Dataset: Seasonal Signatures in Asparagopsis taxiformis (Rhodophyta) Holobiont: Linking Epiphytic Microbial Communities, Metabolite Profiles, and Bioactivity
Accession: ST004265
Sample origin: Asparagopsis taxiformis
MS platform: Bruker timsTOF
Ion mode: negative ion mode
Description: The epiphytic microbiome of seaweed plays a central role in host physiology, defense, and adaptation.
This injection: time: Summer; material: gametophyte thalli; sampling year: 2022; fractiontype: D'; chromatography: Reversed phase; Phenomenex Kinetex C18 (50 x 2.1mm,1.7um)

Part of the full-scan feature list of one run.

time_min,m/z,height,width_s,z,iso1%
7.82,210.8878,1.3e3,14,-,-
7.84,184.8637,4.3e3,55,-,-
7.84,782.9318,3.7e3,14,-,-
7.84,425.1562,3.1e3,10,-,-
7.84,487.1308,2.8e3,10,-,-
7.84,616.6105,1.8e3,27,-,-
7.84,483.1153,1.7e3,6,-,-
7.84,618.6083,1.7e3,28,-,-
7.84,186.8609,1.7e3,12,-,-
7.84,208.9084,1.6e3,8,-,-
7.84,784.9290,1.4e3,5,-,-
7.86,600.7554,5.2e3,6,-,-
7.86,598.7578,3.0e3,5,-,-
7.86,426.8870,2.5e3,5,-,-
7.86,630.9950,1.7e3,10,-,-
7.86,690.9378,1.7e3,7,-,-
7.86,188.9053,1.4e3,7,-,-
7.88,391.2492,5.0e3,5,-,-
7.88,424.8890,4.3e3,8,-,-
7.88,602.7535,3.4e3,6,-,-
7.88,644.9909,1.3e3,7,-,-
7.88,138.9103,1.2e3,11,-,-
7.92,430.8146,1.5e3,5,-,-
7.92,290.7752,1.1e3,11,-,-
7.96,510.7580,3.8e3,5,-,-
7.96,548.6164,3.4e3,8,-,-
7.96,550.6132,2.7e3,6,-,-
7.99,596.5609,4.2e3,6,-,-
7.99,514.7542,3.5e3,6,-,-
7.99,590.5675,3.4e3,6,-,-
7.99,640.5524,3.1e3,6,-,-
7.99,309.2053,2.8e3,5,-,-
7.99,638.5528,2.0e3,5,-,-
8.01,162.8411,5.0e3,16,-,-
8.01,537.3282,4.3e3,6,-,-
8.01,351.7801,4.1e3,5,-,-
8.01,574.5997,3.2e3,7,-,-
8.01,576.5977,2.9e3,9,-,-
8.01,549.2811,2.2e3,9,-,-
8.01,573.3266,2.1e3,9,-,-
8.01,236.7558,1.9e3,23,-,-
8.01,242.7494,1.8e3,10,-,-
8.01,529.2969,1.7e3,9,-,-
8.01,284.7419,1.6e3,14,-,-
8.01,367.1631,1.6e3,25,-,-
8.03,353.7780,3.6e3,5,-,-
8.03,686.4992,3.4e3,9,-,-
8.03,684.5010,3.2e3,7,-,-
8.03,560.6031,2.8e3,6,-,-
8.03,558.6043,2.5e3,5,-,-
8.03,682.5046,2.1e3,6,-,-
8.03,766.4247,1.9e3,5,-,-
8.03,288.7381,1.8e3,18,-,-
8.03,136.8775,1.5e3,13,-,-
8.05,536.7951,3.5e3,6,-,-
8.05,534.7980,3.1e3,5,-,-
8.07,433.1223,3.7e3,6,-,-
8.07,426.9041,2.9e3,7,-,-
8.07,602.7702,2.6e3,7,-,-
8.07,604.7676,1.9e3,4,-,-
8.07,600.7726,1.8e3,6,-,-
8.07,186.9265,1.6e3,33,-,-
8.07,697.5214,1.3e3,8,-,-
8.09,277.2175,5.2e3,11,-,-
8.09,428.9026,1.6e3,6,-,-
8.10,527.2991,5.2e3,13,-,-
8.10,740.9445,3.5e3,13,-,-
8.10,776.9202,3.3e3,13,-,-
8.12,527.3410,4.7e3,4,-,-
8.12,361.1750,2.4e3,4,-,-
8.12,363.1727,2.3e3,4,-,-
8.12,868.8560,1.5e3,7,-,-
8.14,487.0745,4.5e3,5,-,-
8.14,327.2910,3.6e3,8,-,-
8.14,483.0806,3.4e3,5,-,-
8.18,577.3600,2.2e3,6,-,-
8.19,487.1882,1.7e3,12,-,-
8.23,489.1855,2.6e3,15,-,-
8.23,748.9702,2.3e3,14,-,-
8.25,784.9463,2.6e3,16,-,-
8.25,136.8777,1.6e3,6,-,-
8.25,116.9726,1.3e3,6,-,-
8.27,240.0792,1.1e3,8,-,-
8.30,496.7628,1.4e3,7,-,-
8.30,188.9054,1.4e3,39,-,-
8.32,505.3538,4.0e3,7,-,-
8.34,345.2832,1.6e3,33,-,-
8.34,166.8978,1.1e3,9,-,-
8.36,433.3333,2.1e3,6,-,-
8.36,796.9477,1.5e3,9,-,-
8.38,559.2138,3.3e3,7,-,-
8.38,443.1418,2.3e3,40,-,-
8.38,134.9733,1.8e3,56,-,-
8.38,862.8414,1.8e3,8,-,-
8.38,581.1172,1.5e3,5,-,-
8.38,579.1181,1.4e3,5,-,-
8.40,499.1933,4.5e3,7,-,-
8.40,421.2958,3.9e3,9,-,-
8.40,545.1988,2.4e3,14,-,-
8.42,208.9084,1.2e3,14,-,-
8.44,431.6888,4.7e3,5,-,-
8.44,635.2813,3.9e3,8,-,-
8.47,433.6865,3.5e3,5,-,-
8.49,764.9203,4.9e3,17,-,-
8.49,742.9603,3.4e3,12,-,-
8.49,778.9361,3.0e3,12,-,-
8.49,437.0728,2.9e3,5,-,-
8.49,508.7257,2.9e3,15,-,-
8.49,872.8515,2.4e3,13,-,-
8.49,766.9194,2.1e3,15,-,-
8.49,846.8443,1.5e3,10,-,-
8.49,327.1795,1.2e3,9,-,-
8.51,802.8953,5.2e3,7,-,-
8.51,689.4487,3.5e3,5,-,-
8.51,908.8282,2.3e3,11,-,-
8.51,892.8325,2.1e3,15,-,-
8.51,397.3328,1.7e3,7,-,-
8.56,343.2678,2.6e3,85,-,-
8.58,538.8115,5.3e3,5,-,-
8.58,536.8140,4.5e3,5,-,-
8.58,540.8091,3.0e3,5,-,-
8.58,341.3063,2.1e3,5,-,-
8.58,403.2883,1.5e3,59,-,-
8.60,299.0441,1.2e3,9,-,-
8.62,641.0394,4.0e3,6,-,-
8.62,430.2494,1.3e3,25,-,-
8.64,666.5083,2.3e3,5,-,-
8.66,486.2585,2.0e3,5,-,-
8.66,551.2449,1.9e3,5,-,-
8.66,240.7923,1.9e3,124,-,-
8.66,488.2567,1.8e3,9,-,-
8.66,369.2813,1.5e3,31,-,-
8.69,525.3429,4.4e3,23,1,29
8.69,429.2475,3.4e3,63,-,-
8.69,469.2399,3.1e3,14,-,-
8.69,489.2689,2.0e3,61,-,-
8.69,734.9108,1.7e3,8,-,-
8.69,507.2180,1.7e3,5,-,-
8.69,471.2405,1.4e3,5,-,-
8.71,521.4210,3.2e3,18,-,-
8.71,365.2186,2.1e3,42,-,-
8.76,467.2317,4.7e3,74,-,-
8.76,509.3328,2.8e3,13,-,-
8.81,689.1685,5.0e3,9,-,-
8.81,563.2358,4.7e3,8,-,-
8.81,341.2698,3.4e3,8,-,-
8.81,645.1424,3.3e3,8,-,-
8.81,555.2043,2.7e3,6,-,-
8.81,607.2616,2.5e3,6,-,-
8.81,886.8227,1.3e3,13,-,-
8.81,842.6072,1.3e3,22,-,-
8.84,350.3067,4.7e3,16,-,-
8.84,428.3382,4.6e3,11,1,34
8.84,172.9582,1.9e3,53,-,-
8.84,116.9725,1.6e3,51,-,-
8.84,510.7403,1.5e3,13,-,-
8.84,127.0015,1.4e3,32,-,-
8.86,447.3488,3.3e3,6,-,-
8.86,465.2241,2.4e3,61,-,-
8.89,672.2935,2.3e3,33,-,-
8.89,319.2279,2.1e3,8,-,-
8.89,476.2759,1.8e3,38,-,-
8.91,658.2778,3.0e3,23,-,-
8.91,804.9107,2.5e3,10,-,-
8.91,802.9127,2.4e3,12,-,-
8.91,461.1541,2.2e3,7,-,-
8.91,497.1301,1.9e3,7,-,-
8.91,760.9102,1.2e3,10,-,-
8.94,355.2125,4.0e3,7,-,-
8.94,256.0468,3.9e3,7,-,-
8.94,373.2029,3.5e3,7,-,-
8.94,766.9360,3.4e3,14,-,-
8.94,377.3041,3.4e3,8,-,-
8.94,758.9106,3.2e3,16,-,-
8.94,728.9442,3.1e3,8,-,-
8.94,242.7902,2.3e3,147,-,-
8.94,256.8462,2.0e3,35,-,-
8.94,755.5671,1.9e3,57,-,-
8.94,681.3223,1.5e3,11,-,-
8.94,525.2115,1.4e3,22,-,-
8.97,591.4622,5.3e3,69,-,-
8.97,516.2884,3.8e3,37,-,-
8.97,411.1696,2.1e3,158,-,-
8.97,666.3033,1.9e3,21,-,-
9.00,411.2579,2.2e3,113,-,-
9.00,817.5938,1.4e3,29,-,-
9.00,313.2948,1.3e3,24,-,-
9.03,425.1854,2.0e3,29,-,-
9.03,468.2341,1.9e3,42,-,-
9.06,605.4785,3.4e3,34,1,45
9.06,523.3555,3.1e3,12,-,-
9.06,623.2481,2.5e3,24,-,-
9.06,841.6037,2.2e3,54,-,-
9.06,560.2601,2.2e3,9,-,-
9.06,154.9476,1.7e3,76,-,-
9.06,549.3824,1.4e3,12,-,-
9.09,587.2712,2.0e3,7,-,-
9.09,702.3305,1.7e3,30,-,-
9.09,497.3402,1.4e3,35,-,-
9.12,331.2648,3.7e3,7,-,-
9.15,349.2361,3.5e3,9,-,-
9.15,339.2073,2.9e3,7,-,-
9.15,755.6402,2.2e3,9,-,-
9.15,689.5219,2.2e3,9,-,-
9.18,547.4224,1.6e3,18,-,-
9.21,138.9402,5.1e3,26,-,-
9.21,140.9381,4.0e3,43,-,-
9.21,468.2275,3.3e3,9,-,-
9.21,792.5473,1.4e3,39,-,-
9.24,643.2078,1.8e3,9,-,-
9.24,487.1924,1.7e3,63,-,-
9.27,236.9163,5.2e3,75,-,-
9.27,499.3650,4.8e3,7,-,-
9.27,460.3467,4.6e3,7,-,-
9.27,469.2874,4.4e3,61,-,-
9.27,730.9597,3.0e3,11,-,-
9.27,238.9124,2.4e3,97,-,-
9.27,802.5762,1.5e3,53,-,-
9.30,545.2620,4.6e3,11,-,-
9.30,479.0993,4.0e3,8,-,-
9.30,443.1230,3.2e3,8,-,-
9.30,290.7757,3.2e3,88,-,-
9.30,463.3423,1.8e3,15,-,-
9.30,890.8192,1.4e3,9,-,-
9.37,377.2975,2.9e3,20,-,-
9.37,455.2715,2.9e3,43,-,-
9.40,299.0268,3.4e3,11,-,-
9.40,447.2370,2.9e3,61,-,-
9.40,332.7281,1.9e3,67,-,-
9.43,635.2931,4.5e3,8,-,-
9.43,334.7264,2.2e3,69,-,-
9.43,127.0014,1.8e3,51,-,-
9.43,260.8415,1.5e3,60,-,-
9.43,345.2830,1.4e3,28,-,-
9.43,525.2115,1.4e3,11,-,-
9.43,793.5441,1.1e3,9,-,-
9.46,564.2548,4.4e3,6,-,-
9.46,369.3375,2.6e3,8,-,-
9.46,555.3902,1.9e3,11,-,-
9.46,638.2694,1.9e3,8,-,-
9.49,239.0599,4.2e3,8,-,-
9.52,305.2489,4.6e3,19,-,-
9.52,258.8438,2.3e3,71,-,-
9.52,592.4656,1.9e3,86,-,-
9.52,652.2866,1.6e3,15,-,-
9.56,649.2975,3.7e3,13,-,-
9.56,715.4575,2.2e3,9,-,-
9.56,495.3187,1.4e3,15,-,-
9.59,720.2965,2.3e3,11,-,-
9.59,328.2856,1.8e3,8,-,-
9.62,395.3164,4.2e3,9,-,-
9.62,497.2769,4.1e3,8,-,-
9.65,598.2162,5.2e3,8,-,-
9.65,639.2434,4.9e3,8,-,-
9.65,707.1334,4.9e3,8,-,-
9.68,571.1725,4.0e3,8,-,-
9.68,602.4469,3.9e3,8,-,-
9.68,625.5593,3.7e3,13,-,-
9.68,653.4281,2.4e3,21,-,-
9.68,198.8400,1.6e3,21,-,-
9.71,600.4662,4.8e3,17,-,-
9.71,423.4208,4.6e3,70,-,-
9.71,637.2637,4.1e3,15,-,-
9.71,510.0703,3.0e3,11,-,-
9.71,620.2843,3.0e3,11,-,-
9.71,508.0720,2.6e3,9,-,-
9.71,669.6212,2.3e3,9,-,-
9.71,478.3550,2.1e3,8,-,-
9.71,221.1548,1.9e3,217,-,-
9.75,666.3022,3.0e3,21,-,-
9.75,602.4808,2.9e3,11,-,-
9.75,523.3962,2.8e3,15,-,-
9.75,536.2943,2.5e3,15,-,-
9.75,678.2771,1.9e3,21,-,-
9.75,696.6137,1.7e3,30,-,-
9.75,563.2479,1.4e3,47,-,-
9.78,493.3894,5.2e3,6,-,-
9.78,405.0368,5.1e3,17,-,-
9.78,391.0209,4.3e3,17,-,-
9.78,332.2966,4.0e3,19,-,-
9.78,345.0157,2.5e3,17,-,-
9.78,495.3684,1.5e3,8,-,-
9.78,737.4692,1.2e3,17,-,-
9.81,556.0577,3.0e3,9,-,-
9.81,435.3477,2.9e3,9,-,-
9.81,305.0033,2.3e3,17,-,-
9.81,435.2967,2.0e3,95,-,-
9.84,653.2446,4.2e3,17,-,-
9.84,488.2571,3.3e3,11,-,-
9.84,612.2713,3.3e3,9,-,-
9.84,677.2809,2.0e3,19,-,-
9.84,421.2811,2.0e3,81,-,-
9.90,925.8428,3.7e3,7,-,-
9.93,441.2630,5.3e3,58,-,-
9.93,693.4705,3.8e3,9,-,-
9.93,476.3386,3.7e3,11,-,-
9.93,580.2244,3.4e3,15,-,-
9.93,733.1485,2.7e3,7,-,-
9.93,624.2314,2.3e3,11,-,-
9.93,429.2134,1.7e3,15,-,-
9.96,578.2707,5.2e3,9,-,-
9.96,576.2915,5.1e3,7,-,-
9.96,649.3057,5.1e3,9,-,-
9.96,559.2765,5.0e3,9,-,-
9.96,505.3887,4.1e3,9,-,-
9.96,595.2538,3.3e3,7,-,-
9.96,592.2873,3.0e3,7,-,-
9.96,383.3165,2.7e3,9,-,-
9.96,424.4237,1.7e3,62,-,-
9.96,381.3373,1.4e3,7,-,-
10.03,394.3323,4.9e3,8,-,-
10.03,607.2347,4.4e3,17,-,-
10.03,843.5830,1.5e3,28,-,-
10.06,619.4252,4.5e3,8,-,-
10.06,239.0605,2.6e3,13,-,-
10.06,639.5745,2.0e3,8,-,-
10.09,706.5892,1.1e3,23,-,-
10.12,165.0408,2.4e3,8,-,-
10.12,626.2706,2.3e3,9,-,-
10.12,453.3947,2.1e3,13,-,-
10.12,833.3270,1.9e3,34,-,-
10.15,313.0790,4.3e3,8,-,-
10.15,977.6408,3.3e3,19,1,56
10.15,585.1983,3.2e3,8,-,-
10.15,585.3596,2.5e3,85,-,-
10.15,953.5967,2.0e3,11,-,-
10.15,963.6262,1.8e3,13,-,-
10.18,623.2481,5.2e3,8,-,-
10.18,599.2047,4.7e3,8,-,-
10.18,720.2952,4.2e3,11,-,-
10.18,601.2020,3.3e3,8,-,-
10.18,565.2250,3.1e3,9,-,-
10.18,643.2247,3.1e3,11,-,-
10.18,328.2861,2.8e3,8,-,-
10.18,673.2964,1.9e3,15,-,-
10.18,734.3099,1.8e3,8,-,-
10.18,817.5607,1.5e3,57,-,-
10.18,352.2051,1.2e3,30,-,-
10.22,688.9986,2.8e3,15,-,-
10.22,643.4618,2.2e3,9,-,-
10.22,442.2651,1.7e3,62,-,-
10.22,345.2822,1.3e3,19,-,-
10.25,832.3236,4.5e3,36,-,-
10.25,378.2967,1.5e3,40,-,-
10.28,841.6043,3.7e3,73,1,49
10.28,818.3081,2.9e3,36,-,-
10.28,466.3098,1.4e3,55,-,-
10.31,332.2960,3.3e3,21,-,-
10.31,644.4920,2.1e3,15,-,-
10.31,677.2813,2.0e3,30,-,-
10.31,651.5205,1.6e3,45,-,-
10.31,631.2946,1.4e3,21,-,-
10.31,395.3898,1.2e3,23,-,-
10.34,391.0215,3.0e3,15,3,49
10.34,724.4566,2.8e3,91,-,-
10.34,599.3683,2.4e3,8,-,-
10.34,601.3605,2.1e3,13,-,-
10.34,393.3738,2.1e3,23,-,-
10.34,679.2768,1.7e3,99,-,-
10.34,556.3030,1.7e3,36,-,-
10.34,689.3160,1.6e3,13,-,-
10.37,829.4149,3.1e3,8,-,-
10.37,405.0373,2.8e3,17,-,-
10.37,678.2782,2.0e3,21,-,-
10.37,367.2625,1.8e3,45,-,-
10.37,591.3355,1.2e3,19,-,-
10.40,443.3541,4.0e3,11,-,-
10.40,614.4469,2.0e3,11,-,-
10.40,641.3093,2.0e3,11,-,-
10.40,244.8284,1.4e3,21,-,-
10.40,366.2677,1.2e3,11,-,-
10.44,658.5071,4.5e3,6,-,-
10.44,916.6017,1.6e3,9,-,-
10.44,717.5757,1.3e3,11,-,-
10.47,683.4925,4.8e3,8,-,-
10.47,684.5235,2.7e3,8,-,-
10.47,556.2691,1.5e3,49,-,-
10.47,347.2979,1.4e3,36,-,-
10.47,645.5117,1.4e3,8,-,-
10.50,365.2651,4.5e3,55,-,-
10.50,461.3688,3.0e3,13,-,-
10.50,699.4194,2.3e3,17,-,-
10.50,589.4871,2.1e3,9,-,-
10.50,648.3095,1.7e3,17,-,-
10.50,606.4838,1.6e3,23,-,-
10.50,429.2140,1.3e3,17,-,-
10.53,351.2033,4.4e3,134,-,-
10.53,813.5278,4.4e3,17,1,55
10.53,835.3629,2.7e3,8,-,-
10.53,747.5293,2.6e3,15,1,64
10.53,589.2408,1.2e3,11,-,-
10.53,585.5279,1.1e3,36,-,-
10.56,479.3737,4.6e3,11,-,-
10.56,761.5434,4.3e3,11,1,53
10.56,570.5102,2.1e3,11,-,-
10.56,344.2803,2.0e3,9,-,-
10.56,523.3378,1.5e3,23,-,-
10.56,489.3793,1.4e3,15,-,-
10.59,723.4547,4.5e3,99,-,-
10.59,555.2671,2.8e3,126,-,-
